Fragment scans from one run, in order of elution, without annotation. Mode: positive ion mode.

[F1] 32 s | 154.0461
97.027|11%
110.034|48%
126.059|22%
128.044|16%
129.989|19%
136.014|74%
136.036|13%
137.020|16%
154.047|100%

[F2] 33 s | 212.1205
125.071|6%
167.119|12%
168.120|1%
195.113|100%
196.116|10%

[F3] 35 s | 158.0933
88.074|5%
97.063|7%
99.107|9%
106.989|4%
112.081|10%
121.978|5%
123.068|8%
125.968|6%
128.948|14%
129.101|5%
139.036|5%
141.065|5%
142.089|6%
148.033|9%
158.093|100%

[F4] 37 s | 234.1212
110.072|26%
123.087|10%
128.073|16%
132.101|25%
136.072|12%
146.952|13%
157.049|13%
162.101|9%
172.101|11%
181.044|11%
216.058|10%
216.983|8%
234.119|100%

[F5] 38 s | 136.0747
91.054|7%
117.028|10%
119.051|30%
136.076|100%

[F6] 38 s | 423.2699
132.104|3%
167.115|10%
183.158|2%
191.052|1%
195.113|70%
196.115|13%
197.121|1%
203.027|1%
210.072|1%
212.139|100%
213.141|11%
214.142|1%
215.088|2%
224.014|1%
244.951|2%
335.056|2%
363.177|2%
421.190|1%

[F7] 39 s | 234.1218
85.050|8%
86.097|21%
96.993|9%
110.069|10%
121.017|10%
123.053|8%
134.104|8%
138.069|9%
145.927|13%
154.074|10%
166.062|10%
177.013|21%
186.083|13%
187.025|8%
207.053|11%
216.117|9%
218.095|9%
234.119|100%

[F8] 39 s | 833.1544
167.120|4%
195.086|2%
195.113|61%
196.117|7%
212.140|100%
213.143|12%

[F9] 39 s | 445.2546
132.100|6%
195.108|4%
196.116|4%
197.044|3%
212.138|15%
220.025|5%
234.121|100%
235.126|14%
236.764|3%
276.074|3%
284.073|3%
284.132|3%
285.043|4%
297.154|4%
299.265|4%
332.854|3%
342.997|3%
361.174|4%

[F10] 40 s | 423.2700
125.069|4%
132.102|2%
167.118|3%
170.086|1%
189.009|1%
194.046|1%
195.113|57%
196.128|2%
197.121|2%
210.041|2%
212.139|100%
213.143|13%
214.155|1%
336.993|1%
352.133|1%
358.982|1%

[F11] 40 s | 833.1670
167.118|7%
195.112|65%
196.117|7%
212.139|100%
213.143|11%
214.146|1%

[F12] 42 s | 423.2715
84.080|1%
86.096|2%
115.093|1%
125.072|3%
167.116|5%
195.113|80%
196.117|7%
210.074|1%
212.072|1%
212.140|100%
213.143|15%
214.148|2%
215.086|3%
216.050|1%
233.025|1%
234.126|1%
331.060|1%
416.072|1%

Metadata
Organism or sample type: Homo sapiens
Mass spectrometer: maXis impact HD
This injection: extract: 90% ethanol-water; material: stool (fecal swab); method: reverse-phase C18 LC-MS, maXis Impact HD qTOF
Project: American Gut Phase 1 - Metabolomics
Tags: human, stool, fecal, metabolome
Repository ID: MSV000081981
